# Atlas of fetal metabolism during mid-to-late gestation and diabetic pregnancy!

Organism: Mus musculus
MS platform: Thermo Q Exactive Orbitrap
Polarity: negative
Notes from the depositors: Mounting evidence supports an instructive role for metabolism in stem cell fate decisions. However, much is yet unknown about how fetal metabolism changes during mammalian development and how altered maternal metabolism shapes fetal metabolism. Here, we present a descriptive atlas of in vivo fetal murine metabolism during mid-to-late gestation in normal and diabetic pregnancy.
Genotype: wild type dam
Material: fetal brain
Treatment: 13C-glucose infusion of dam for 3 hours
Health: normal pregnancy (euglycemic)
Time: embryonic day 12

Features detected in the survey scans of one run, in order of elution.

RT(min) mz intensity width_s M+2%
7.88 349.118 6.2e4 27 -
7.88 287.099 6.1e4 21 -
7.88 72.007 4.0e4 37 -
7.88 97.972 3.9e4 21 -
7.88 449.103 3.8e4 24 -
7.88 177.030 3.5e4 15 -
7.88 138.978 3.2e4 18 -
7.88 580.176 3.2e4 12 -
7.88 202.001 2.9e4 18 -
7.88 100.038 1.8e4 43 -
7.93 96.971 1.9e5 24 -
7.93 146.092 1.8e5 18 -
7.93 98.972 1.7e5 24 -
7.93 96.964 1.7e5 15 -
7.93 476.161 1.6e5 24 -
7.93 226.046 1.5e5 24 -
7.93 294.049 1.5e5 18 -
7.93 96.970 1.3e5 21 -
7.93 146.053 1.0e5 30 -
7.93 245.054 9.8e4 21 -
7.93 242.078 9.4e4 21 -
7.93 512.173 9.0e4 21 -
7.93 182.987 8.7e4 55 -
7.93 103.997 8.6e4 263 -
7.93 96.993 8.1e4 15 -
7.93 154.025 8.0e4 21 -
7.93 247.091 7.0e4 24 -
7.93 167.033 6.6e4 21 -
7.93 258.036 5.6e4 21 -
7.93 209.067 5.5e4 15 -
7.93 96.981 5.0e4 12 -
7.93 243.073 4.8e4 15 -
7.93 878.303 4.3e4 18 -
7.93 266.039 4.2e4 40 -
7.93 257.089 4.1e4 15 -
7.93 118.949 4.1e4 21 -
7.93 218.033 3.8e4 21 -
7.93 183.054 2.9e4 15 -
7.93 128.049 2.8e4 21 -
7.93 534.155 2.2e4 15 -
7.97 132.011 1.6e5 18 -
7.97 96.963 8.0e4 24 -
7.97 180.950 7.6e4 30 -
7.97 96.979 7.1e4 37 -
7.97 132.021 6.1e4 25 -
7.97 173.091 4.0e4 15 -
7.97 90.045 3.7e4 22 -
7.97 353.098 3.1e4 18 -
7.97 184.932 3.1e4 121 -
8.03 156.028 2.0e5 24 -
8.03 132.022 1.5e5 15 -
8.03 174.049 1.5e5 18 -
8.03 343.088 8.3e4 21 -
8.03 174.021 8.2e4 18 -
8.03 174.054 7.9e4 22 -
8.03 174.026 6.5e4 15 -
8.03 132.035 6.0e4 18 -
8.03 173.977 5.4e4 28 -
8.03 132.039 4.5e4 25 -
8.03 283.103 4.2e4 15 -
8.03 132.016 4.1e4 15 -
8.03 646.213 3.3e4 12 -
8.03 133.036 3.3e4 12 -
8.03 272.052 3.2e4 15 -
8.03 423.026 3.0e4 24 -
8.03 267.071 2.2e4 24 -
8.08 175.036 1.9e5 21 -
8.08 334.123 1.8e5 21 -
8.08 132.033 1.7e5 22 -
8.08 142.049 1.5e5 28 -
8.08 132.032 1.3e5 22 -
8.08 71.012 1.2e5 60 -
8.08 116.005 9.3e4 25 -
8.08 357.104 8.3e4 15 -
8.08 133.025 7.8e4 25 -
8.08 213.015 7.1e4 18 -
8.08 177.038 4.9e4 31 -
8.08 382.097 4.5e4 12 -
8.08 134.051 4.0e4 15 -
8.08 526.189 3.4e4 15 -
8.08 462.146 3.4e4 12 -
8.08 131.988 3.2e4 18 -
8.13 131.080 1.1e5 22 -
8.13 174.008 1.1e5 18 -
8.13 182.970 7.5e4 58 -
8.13 182.041 6.7e4 28 -
8.13 301.063 6.3e4 19 -
8.13 160.037 5.2e4 18 -
8.13 397.126 4.5e4 22 -
8.13 117.008 4.3e4 21 -
8.13 303.070 4.0e4 15 -
8.13 304.076 4.0e4 16 -
8.18 131.033 1.3e5 25 -
8.18 287.048 1.3e5 12 -
8.18 174.099 9.7e4 16 -
8.18 182.935 9.3e4 111 -
8.18 374.083 8.6e4 22 -
8.18 392.093 8.5e4 19 -
8.18 243.097 6.4e4 25 -
8.18 174.022 6.0e4 12 -
8.18 132.068 5.9e4 22 -
8.18 349.085 5.7e4 12 -
8.18 278.050 5.4e4 55 -
8.18 247.037 5.3e4 22 -
8.18 133.015 5.3e4 16 -
8.18 288.051 4.9e4 12 -
8.18 321.085 4.6e4 25 -
8.18 132.018 4.1e4 22 -
8.18 283.096 4.1e4 22 -
8.18 236.075 3.5e4 19 -
8.18 94.990 2.2e4 47 -
8.23 304.042 1.5e5 16 -
8.23 162.039 1.2e5 25 -
8.23 154.010 1.1e5 19 -
8.23 190.989 9.6e4 31 -
8.23 147.009 7.1e4 37 -
8.23 354.070 6.3e4 13 -
8.23 191.044 5.8e4 34 -
8.23 313.002 5.7e4 38 -
8.23 208.044 5.3e4 28 -
8.23 191.025 5.3e4 19 -
8.23 129.002 5.1e4 34 -
8.23 337.075 4.9e4 16 -
8.23 181.012 4.5e4 34 -
8.23 144.028 3.6e4 19 -
8.23 155.013 3.4e4 13 -
8.23 343.115 3.1e4 19 -
8.23 191.032 2.5e4 16 -
8.23 196.020 2.5e4 16 -
8.28 99.007 2.1e5 16 -
8.28 280.102 1.7e5 22 -
8.28 558.059 1.1e5 22 -
8.28 83.012 8.8e4 34 -
8.28 304.059 7.0e4 19 -
8.28 149.032 6.9e4 28 -
8.28 306.049 5.5e4 16 -
8.28 206.011 4.3e4 19 -
8.28 162.021 4.1e4 19 -
8.28 364.982 2.6e4 13 -
8.34 366.040 1.5e5 16 -
8.34 337.039 1.5e5 19 -
8.34 355.049 1.2e5 22 -
8.34 191.048 1.0e5 25 -
8.34 391.029 8.2e4 16 -
8.34 408.043 7.8e4 19 -
8.34 203.065 7.5e4 22 -
8.34 191.010 7.4e4 16 -
8.34 80.973 7.2e4 19 -
8.34 426.052 6.3e4 25 -
8.34 343.017 5.5e4 13 -
8.34 224.021 5.1e4 19 -
8.34 390.978 5.1e4 16 -
8.34 294.991 3.9e4 34 -
8.34 260.021 3.7e4 22 -
8.34 129.012 3.6e4 25 -
8.34 424.034 3.5e4 16 -
8.34 415.073 3.4e4 16 -
8.34 191.005 3.4e4 22 -
8.34 365.048 3.3e4 31 -
8.34 372.968 2.6e4 22 -
8.34 147.015 2.5e4 13 -
8.34 425.000 2.4e4 13 -
8.34 382.993 2.3e4 13 -
8.34 113.059 1.5e4 22 -
8.39 393.092 1.9e5 22 -
8.39 604.125 9.9e4 16 -
8.39 191.008 8.9e4 25 -
8.39 229.081 6.1e4 22 -
8.39 273.000 4.9e4 12 -
8.39 291.010 4.4e4 12 -
8.39 208.996 4.2e4 31 -
8.39 443.010 3.5e4 12 -
8.39 517.108 3.4e4 22 -
8.39 209.063 3.3e4 22 -
8.39 147.033 3.0e4 41 -
8.39 347.998 1.9e4 12 -
8.39 134.959 1.7e4 50 -
8.44 258.036 2.0e5 22 -
8.44 534.060 5.8e4 16 -
8.44 515.051 5.5e4 19 -
8.44 150.992 5.5e4 25 -
8.44 248.039 5.3e4 28 -
8.44 326.036 4.3e4 19 -
8.44 815.161 4.3e4 12 -
8.44 210.006 3.8e4 22 -
8.44 247.983 3.4e4 19 -
8.44 417.049 3.1e4 16 -
8.44 509.056 2.9e4 12 -
8.44 499.038 2.9e4 13 -
8.44 399.039 2.6e4 19 -
8.44 328.043 2.4e4 16 -
8.44 152.070 1.7e4 31 -
8.44 306.066 1.5e4 13 -
8.44 295.068 1.5e4 25 -
8.44 233.101 1.4e4 31 -
8.49 817.104 2.2e5 16 19
8.49 443.043 1.6e5 19 -
8.49 171.039 1.5e5 22 -
8.49 289.993 1.3e5 16 -
8.49 654.078 9.6e4 16 -
